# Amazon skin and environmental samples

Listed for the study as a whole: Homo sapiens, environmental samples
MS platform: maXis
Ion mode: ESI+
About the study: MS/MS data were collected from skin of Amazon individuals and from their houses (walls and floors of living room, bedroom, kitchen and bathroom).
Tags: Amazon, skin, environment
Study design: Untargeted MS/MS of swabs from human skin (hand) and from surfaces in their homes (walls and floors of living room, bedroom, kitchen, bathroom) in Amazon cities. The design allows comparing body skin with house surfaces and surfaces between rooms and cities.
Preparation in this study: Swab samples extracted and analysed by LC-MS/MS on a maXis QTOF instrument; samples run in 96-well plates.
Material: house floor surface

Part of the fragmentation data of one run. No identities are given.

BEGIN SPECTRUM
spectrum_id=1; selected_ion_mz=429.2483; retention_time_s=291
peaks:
109.1005,31
125.0941,31
209.1191,32
235.2018,26
330.3173,26
393.2711,39
395.2435,33
395.2766,32
396.2455,30
410.2605,33
411.2361,29
413.2526,30
427.2684,33
429.2436,100
END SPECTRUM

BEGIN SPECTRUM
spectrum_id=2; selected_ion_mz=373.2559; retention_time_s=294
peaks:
121.1059,8
127.1107,10
137.0999,8
155.1063,10
167.1075,16
177.1297,12
183.1068,10
233.1871,11
337.1884,9
337.2259,11
357.2004,9
371.2367,20
371.2856,9
373.2570,100
END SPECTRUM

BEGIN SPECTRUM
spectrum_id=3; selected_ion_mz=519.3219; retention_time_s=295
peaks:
125.0604,11
125.0946,12
196.0873,9
199.1362,12
201.0794,10
228.1329,10
245.1407,10
313.2053,10
359.2031,13
387.2428,11
501.3168,17
503.2987,9
517.3082,16
519.3273,100
END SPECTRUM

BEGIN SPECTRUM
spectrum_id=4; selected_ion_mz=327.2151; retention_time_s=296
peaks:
95.0848,50
167.1062,48
169.1219,48
171.0119,44
171.1017,55
189.1129,48
273.1945,51
275.1976,55
285.2813,53
291.2021,54
293.2112,89
309.1992,85
311.2297,70
327.2137,100
END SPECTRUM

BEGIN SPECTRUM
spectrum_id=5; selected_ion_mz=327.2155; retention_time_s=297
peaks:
111.0794,20
125.0981,16
127.0737,22
145.0973,23
153.0950,21
155.1104,17
289.1764,15
291.1972,14
293.2062,16
308.1934,16
309.2032,22
311.2252,18
325.1979,29
327.2132,100
END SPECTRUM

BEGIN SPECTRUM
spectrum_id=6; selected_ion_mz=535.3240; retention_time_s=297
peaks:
104.1057,16
127.1116,15
149.0924,11
175.1508,13
184.0716,30
267.1561,11
309.1659,11
316.1464,11
419.2381,24
421.2442,13
461.2495,13
518.3220,23
533.3043,40
535.3227,100
END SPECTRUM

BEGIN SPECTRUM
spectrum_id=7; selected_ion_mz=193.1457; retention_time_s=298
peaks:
82.0641,24
83.0731,100
84.0800,12
91.0523,13
105.0720,32
119.0500,20
124.0309,12
130.0536,12
135.1154,40
138.1299,23
159.1181,12
175.1494,23
176.1483,13
193.1442,22
END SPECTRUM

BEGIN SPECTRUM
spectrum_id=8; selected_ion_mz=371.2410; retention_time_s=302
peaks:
91.0561,14
93.0704,12
95.0849,11
155.1078,10
171.1010,10
180.1534,9
183.0978,12
209.1478,10
219.1343,11
235.0944,9
277.2203,17
354.2218,9
369.2214,18
371.2402,100
END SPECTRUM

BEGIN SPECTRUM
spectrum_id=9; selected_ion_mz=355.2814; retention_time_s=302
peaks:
95.0873,28
107.0847,55
121.1036,24
167.1056,48
171.1031,52
189.1184,32
265.1474,29
273.2231,29
291.1880,25
337.1966,30
338.2318,36
339.1949,31
353.2357,25
355.2798,100
END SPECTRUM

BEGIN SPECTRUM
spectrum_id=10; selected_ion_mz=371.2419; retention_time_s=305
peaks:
149.0984,30
149.1339,36
171.0991,59
181.1214,67
235.1781,38
246.1707,32
250.2014,31
317.1899,30
352.2542,38
353.2347,67
353.2693,51
369.1872,38
369.2929,65
371.2364,100
END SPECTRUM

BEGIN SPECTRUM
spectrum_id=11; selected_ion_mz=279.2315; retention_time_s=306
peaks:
93.0696,80
95.0885,52
97.1024,58
109.1015,79
123.0785,70
137.1348,45
149.0253,45
157.0908,42
173.1413,46
185.1452,43
243.2134,51
247.1012,40
261.2224,67
279.2341,100
END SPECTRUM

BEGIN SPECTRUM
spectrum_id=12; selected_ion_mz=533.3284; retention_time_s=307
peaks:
104.1042,39
125.0937,53
157.0885,34
171.1030,41
184.0720,40
218.1495,36
227.1254,36
345.2280,39
373.2196,78
387.2421,64
497.3134,45
515.3213,100
530.3530,31
531.3082,67
END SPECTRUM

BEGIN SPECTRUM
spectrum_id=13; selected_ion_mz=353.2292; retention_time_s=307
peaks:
93.0717,24
107.0504,29
123.0807,25
148.0770,22
151.1066,30
159.1155,28
193.1254,29
196.1067,22
309.2072,22
317.1722,28
335.2243,29
337.1914,27
351.2135,77
353.2271,100
END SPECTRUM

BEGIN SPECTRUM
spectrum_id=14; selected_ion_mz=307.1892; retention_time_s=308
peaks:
95.0498,20
101.0239,25
110.0718,21
133.0972,31
137.1347,20
151.0960,28
162.1061,29
165.0631,20
220.0652,49
237.1073,20
238.0818,23
289.1808,25
291.1990,32
307.1867,100
END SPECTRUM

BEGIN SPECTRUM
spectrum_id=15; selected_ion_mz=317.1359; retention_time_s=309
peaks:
95.0847,28
109.1025,38
111.0823,28
121.1080,24
133.1039,34
137.0998,56
155.1083,35
173.1181,31
179.1407,21
205.1271,34
279.1914,26
286.1551,24
299.2271,22
317.1373,100
END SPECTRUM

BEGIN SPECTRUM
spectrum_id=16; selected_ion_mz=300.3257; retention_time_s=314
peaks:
95.0824,6
107.0501,10
107.0846,5
113.1379,5
125.0956,6
137.1337,6
155.1142,4
164.1524,4
173.0993,7
240.2329,11
265.2216,5
281.2106,9
283.1902,5
300.3266,100
END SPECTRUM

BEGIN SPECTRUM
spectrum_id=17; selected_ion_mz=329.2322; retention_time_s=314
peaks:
99.0841,51
107.0867,50
109.1019,49
121.1014,47
125.0973,57
130.0501,44
147.1132,39
161.0976,44
215.1255,42
291.1763,39
293.2147,45
295.2248,42
311.2197,100
313.2296,49
END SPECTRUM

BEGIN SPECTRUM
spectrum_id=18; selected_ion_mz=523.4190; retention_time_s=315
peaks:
85.0244,31
137.0974,28
145.1221,100
146.1246,33
149.0917,32
153.0912,31
183.1031,40
209.1178,32
217.1604,28
342.2961,42
360.3102,77
503.2786,30
504.3334,31
521.3144,88
END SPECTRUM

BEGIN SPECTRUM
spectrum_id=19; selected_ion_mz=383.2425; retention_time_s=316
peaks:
109.0990,29
127.1103,20
155.1045,19
173.1196,20
177.1269,19
183.1004,20
189.1299,18
198.1022,16
256.2307,17
365.2278,31
365.2745,22
381.2250,29
381.2571,26
383.2416,100
END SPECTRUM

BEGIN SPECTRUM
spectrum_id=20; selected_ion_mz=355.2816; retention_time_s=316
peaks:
87.0510,12
97.1067,14
135.1191,15
254.2475,17
315.1678,12
319.1677,12
319.2209,17
320.2491,12
321.2460,21
337.2375,25
339.1742,20
339.2543,15
353.2440,14
355.2800,100
END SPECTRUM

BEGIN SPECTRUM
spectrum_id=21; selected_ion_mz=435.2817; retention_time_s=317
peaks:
89.0582,24
97.1016,21
109.1027,24
121.0422,24
127.0728,23
127.1109,23
139.0515,46
141.0901,26
183.0815,21
227.1291,26
383.2742,22
399.2814,23
419.2401,26
435.2865,100
END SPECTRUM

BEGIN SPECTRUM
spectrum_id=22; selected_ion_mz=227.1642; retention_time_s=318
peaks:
93.0741,42
101.0597,40
111.1183,47
121.0991,77
123.0854,57
127.0745,58
127.1123,78
151.1120,68
155.1085,41
163.1452,39
171.1390,57
209.1540,100
209.1895,87
227.1664,94
END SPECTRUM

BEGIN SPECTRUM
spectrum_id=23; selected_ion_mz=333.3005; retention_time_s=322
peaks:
107.0887,46
133.0885,60
143.1139,42
145.1090,43
151.0946,73
155.1095,41
159.0501,41
184.0740,47
195.1250,44
255.1702,55
259.1922,67
262.1547,41
315.2189,100
333.3008,52
END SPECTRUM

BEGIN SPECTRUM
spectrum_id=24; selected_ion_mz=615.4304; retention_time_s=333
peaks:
89.0606,23
133.0861,40
161.1161,14
177.1124,35
199.1465,13
201.1846,31
221.1340,18
227.1284,28
230.2470,27
233.1503,16
289.2281,13
528.3859,13
537.3943,14
615.4264,100
END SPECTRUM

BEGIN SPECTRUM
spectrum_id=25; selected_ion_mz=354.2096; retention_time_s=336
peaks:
91.0528,11
105.0712,7
119.0863,7
159.0085,12
171.0104,17
185.0261,8
199.0462,8
238.0998,7
313.1832,100
314.1844,16
319.2256,16
331.1928,71
332.1967,23
337.2388,13
END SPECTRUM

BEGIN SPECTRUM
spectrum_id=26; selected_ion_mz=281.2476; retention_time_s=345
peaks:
84.0902,32
95.0848,67
97.1029,73
107.0849,35
109.1032,32
111.0809,41
111.1183,36
147.1164,52
161.1309,34
207.1694,37
237.1857,44
245.2240,38
263.2359,66
281.2447,100
END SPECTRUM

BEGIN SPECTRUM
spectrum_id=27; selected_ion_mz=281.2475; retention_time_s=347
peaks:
97.1017,82
107.0890,49
109.1012,63
123.1146,49
133.0999,69
147.1168,50
149.1310,58
155.1426,48
161.1319,48
163.1459,51
193.1551,52
245.2250,63
263.2339,64
281.2437,100
END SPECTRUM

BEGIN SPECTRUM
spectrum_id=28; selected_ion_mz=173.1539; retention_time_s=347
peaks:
85.1019,22
87.0472,18
89.0563,20
90.0647,21
95.0854,17
103.0758,33
109.0997,13
117.0913,17
127.0758,21
127.1116,16
137.0950,19
155.1094,36
158.0614,16
173.1511,100
END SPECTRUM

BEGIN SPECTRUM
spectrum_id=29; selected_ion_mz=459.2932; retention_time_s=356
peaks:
89.0612,19
133.0872,12
185.1289,10
187.0761,12
195.1226,23
257.1863,10
363.3115,72
364.3112,19
380.3384,37
441.3679,14
443.3501,16
457.2491,17
457.2941,20
459.2935,100
END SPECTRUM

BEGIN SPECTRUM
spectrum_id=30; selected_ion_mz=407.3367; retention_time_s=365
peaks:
89.0604,64
99.1187,38
109.1037,53
125.1003,34
131.0689,42
217.1113,34
217.1347,34
223.2112,38
239.1483,86
364.1888,33
387.2801,36
388.2296,35
392.2725,33
407.3401,100
END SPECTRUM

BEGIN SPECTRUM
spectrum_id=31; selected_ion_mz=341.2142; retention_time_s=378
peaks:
91.0569,29
97.1036,14
121.0992,13
133.1023,13
136.1122,12
185.0288,14
215.1413,12
296.2910,12
298.2784,14
307.2723,16
322.2858,12
323.2715,13
325.2734,21
341.2146,100
END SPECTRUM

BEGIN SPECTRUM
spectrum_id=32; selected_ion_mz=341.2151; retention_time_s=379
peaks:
91.0542,20
95.0873,23
97.0992,19
101.0638,17
123.1159,34
141.1611,20
151.1138,23
185.0254,33
263.2352,38
277.2545,17
307.2647,19
325.2756,21
331.1954,19
341.2145,100
END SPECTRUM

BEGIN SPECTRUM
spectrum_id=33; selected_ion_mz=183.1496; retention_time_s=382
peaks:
105.0346,27
106.0748,17
123.0479,16
124.1193,12
125.0691,16
137.1346,13
149.1335,12
155.0690,11
156.1369,100
157.1479,15
165.0899,16
165.1345,13
166.0932,11
183.1473,87
END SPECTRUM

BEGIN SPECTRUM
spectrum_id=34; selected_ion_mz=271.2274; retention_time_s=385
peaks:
95.0856,33
109.1007,47
115.0747,34
123.1191,28
125.0947,27
133.1008,41
141.1281,32
189.1676,27
207.2068,44
217.1945,61
235.2055,100
237.2235,28
253.2178,64
271.2246,53
END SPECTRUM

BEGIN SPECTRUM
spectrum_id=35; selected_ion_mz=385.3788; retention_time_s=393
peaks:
324.3273,100
325.3295,29
326.3345,5
339.2865,2
349.2737,3
367.2866,3
383.2472,2
383.2923,3
385.3801,69
END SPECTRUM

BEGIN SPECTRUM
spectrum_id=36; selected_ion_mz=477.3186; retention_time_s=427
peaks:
102.0677,7
189.1657,9
191.1816,6
425.3384,7
431.3509,6
441.3431,10
443.3156,9
457.3316,7
459.3066,8
459.3525,7
461.3222,7
475.3055,14
475.3375,10
477.3188,100
END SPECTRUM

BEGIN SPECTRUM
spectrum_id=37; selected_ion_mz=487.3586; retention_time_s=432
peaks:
215.1445,3
217.1570,5
233.1507,4
347.3111,5
391.3422,11
441.3335,3
468.4026,4
469.3317,4
470.3343,6
471.3188,4
484.3256,3
485.3338,6
485.3863,5
487.3610,100
END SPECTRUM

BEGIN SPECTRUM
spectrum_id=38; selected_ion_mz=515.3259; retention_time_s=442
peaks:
89.0597,10
117.0880,5
133.0860,27
177.1137,10
188.1082,5
210.1167,6
239.1489,19
240.1507,6
329.3040,5
435.3659,100
436.3719,19
475.3196,5
513.3322,8
513.3630,12
END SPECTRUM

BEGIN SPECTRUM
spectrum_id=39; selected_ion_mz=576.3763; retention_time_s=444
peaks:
89.0583,12
133.0844,20
177.1118,23
221.1370,15
283.1733,13
413.3807,20
479.3928,64
480.3995,16
496.4207,100
497.4242,43
501.3780,12
573.3873,10
574.3712,13
576.3707,27
END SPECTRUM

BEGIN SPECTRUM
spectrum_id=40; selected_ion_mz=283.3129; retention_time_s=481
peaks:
85.1149,21
97.1174,27
135.1398,29
139.1363,26
153.1536,21
157.1513,19
163.1756,28
167.1716,27
171.1687,21
247.2861,68
248.2875,23
265.2982,100
266.3021,21
283.3114,38
END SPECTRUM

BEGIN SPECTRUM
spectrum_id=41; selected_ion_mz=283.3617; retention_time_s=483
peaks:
95.1181,69
97.0984,63
97.1350,93
115.1139,62
121.1436,74
135.1634,100
139.1604,80
149.1842,87
157.1774,63
163.2047,75
171.1980,60
177.2250,59
181.2205,61
209.2658,64
END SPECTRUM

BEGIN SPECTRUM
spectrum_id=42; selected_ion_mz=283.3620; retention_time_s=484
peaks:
95.1184,44
109.1409,40
121.1441,54
125.1405,47
135.1645,100
139.1602,57
143.1563,49
149.1833,48
153.1792,75
157.1759,36
163.2052,65
167.2001,46
181.2209,40
209.2620,45
END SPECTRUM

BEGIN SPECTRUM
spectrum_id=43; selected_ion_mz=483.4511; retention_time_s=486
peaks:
102.0873,5
123.1417,4
125.1188,19
171.1315,11
177.1430,6
181.1840,4
189.1420,9
227.1688,5
339.3493,4
351.2598,4
445.4407,5
467.4440,5
481.4302,23
483.4511,100
END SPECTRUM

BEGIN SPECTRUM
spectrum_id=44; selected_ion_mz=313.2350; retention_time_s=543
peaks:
95.0855,5
159.9694,6
161.0979,6
165.1272,5
217.1613,6
234.2023,6
249.1431,5
258.1632,6
260.0448,6
280.2208,5
292.0369,5
294.2869,5
302.7050,5
313.2367,100
END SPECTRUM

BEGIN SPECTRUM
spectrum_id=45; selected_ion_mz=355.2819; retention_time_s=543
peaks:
89.0602,2
105.0720,1
123.1160,2
125.0626,1
187.1252,1
200.1277,1
230.2245,1
285.2984,2
291.1948,1
295.3054,2
303.7156,1
353.2248,1
353.2632,2
355.2826,100
END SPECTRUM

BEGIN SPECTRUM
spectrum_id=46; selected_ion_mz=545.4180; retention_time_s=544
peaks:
116.0728,4
117.0902,5
191.1881,4
281.1532,5
293.1419,4
313.2348,5
395.2550,3
419.2799,5
420.2766,4
524.4322,5
542.8776,4
543.4062,4
543.8889,4
545.4163,100
END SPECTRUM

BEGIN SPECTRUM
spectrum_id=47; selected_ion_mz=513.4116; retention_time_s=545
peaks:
97.1024,3
129.0919,2
139.1137,2
175.1403,2
221.1726,3
260.1376,2
267.1619,2
318.2318,2
325.1992,2
442.2559,2
510.5635,3
510.8479,7
511.3954,40
513.4121,100
END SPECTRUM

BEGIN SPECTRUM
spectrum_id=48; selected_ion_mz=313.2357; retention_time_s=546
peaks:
85.0282,6
111.1172,6
135.1216,8
143.0048,6
156.9946,6
187.1443,6
201.1444,6
231.1305,5
240.9710,6
291.0491,6
299.0635,6
300.1405,6
311.1947,6
313.2355,100
END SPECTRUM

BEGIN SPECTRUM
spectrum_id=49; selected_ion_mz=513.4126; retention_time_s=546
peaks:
145.1073,3
198.2312,3
211.1339,3
263.2733,3
267.1590,4
268.1674,3
283.1515,4
290.8016,3
322.2377,3
491.8263,3
510.4243,5
510.8434,5
511.3990,21
513.4128,100
END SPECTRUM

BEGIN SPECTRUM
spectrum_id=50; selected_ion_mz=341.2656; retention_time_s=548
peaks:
94.0762,7
144.1076,6
163.0745,6
183.2163,7
196.1486,8
213.1169,9
259.1126,7
267.1583,7
284.1613,7
309.2179,7
320.1676,6
339.1810,7
339.3361,9
341.2657,100
END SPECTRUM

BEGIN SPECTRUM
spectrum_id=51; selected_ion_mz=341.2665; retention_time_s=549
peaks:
111.0815,7
126.9796,9
155.1806,5
169.1182,8
190.0052,7
240.1076,6
254.0970,6
275.0433,6
280.0676,6
321.1536,6
324.1317,10
339.1845,11
339.2495,11
341.2673,100
END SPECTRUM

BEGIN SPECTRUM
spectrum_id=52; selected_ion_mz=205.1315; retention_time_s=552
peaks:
95.0622,18
96.0826,15
100.9801,12
101.0560,27
123.0940,16
130.0854,15
139.0669,15
144.1005,20
166.0993,15
178.1193,34
187.0845,15
188.1029,12
188.1274,12
205.1324,100
END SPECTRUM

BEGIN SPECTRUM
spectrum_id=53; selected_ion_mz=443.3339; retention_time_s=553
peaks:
109.0979,4
199.0784,5
211.1076,4
212.0908,5
216.1079,4
277.2171,5
290.0765,5
299.1563,4
399.2489,4
425.3773,4
439.4011,4
441.3101,10
441.3609,7
443.3332,100
END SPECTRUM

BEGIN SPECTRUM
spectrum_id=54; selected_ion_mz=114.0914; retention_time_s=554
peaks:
113.1042,8
114.0513,10
114.0919,100
114.1320,3
END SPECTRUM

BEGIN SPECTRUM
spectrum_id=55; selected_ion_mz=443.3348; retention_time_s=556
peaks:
93.0704,5
159.0955,4
173.1387,5
178.1472,5
203.1879,5
231.2150,5
282.2844,5
351.3259,7
374.1659,5
424.4329,6
426.7254,5
441.3136,7
441.3518,8
443.3356,100
END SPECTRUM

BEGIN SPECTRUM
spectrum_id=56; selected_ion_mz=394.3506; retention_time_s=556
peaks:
85.1033,10
89.0589,11
95.0874,11
149.1021,9
162.0985,9
323.2608,14
333.1762,10
333.2102,10
349.1978,10
377.3278,31
378.3299,13
392.2136,18
392.2963,9
394.3457,100
END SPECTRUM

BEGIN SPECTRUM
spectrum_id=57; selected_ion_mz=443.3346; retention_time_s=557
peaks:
111.1171,7
123.0432,5
167.1539,6
189.0938,6
270.0841,5
305.0092,5
307.1935,6
372.2455,6
394.4095,5
397.2652,6
409.2533,6
441.3064,8
441.3614,8
443.3345,100
END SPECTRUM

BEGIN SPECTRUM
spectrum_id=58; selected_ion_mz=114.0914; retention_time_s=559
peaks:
113.0704,15
113.1083,17
113.6949,10
114.0916,100
114.2828,6
114.4189,13
END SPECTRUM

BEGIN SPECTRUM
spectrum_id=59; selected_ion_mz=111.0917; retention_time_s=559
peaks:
97.0084,13
111.0915,100
END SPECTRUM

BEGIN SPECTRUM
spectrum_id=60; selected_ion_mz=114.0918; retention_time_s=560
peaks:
96.0787,10
114.0922,100
END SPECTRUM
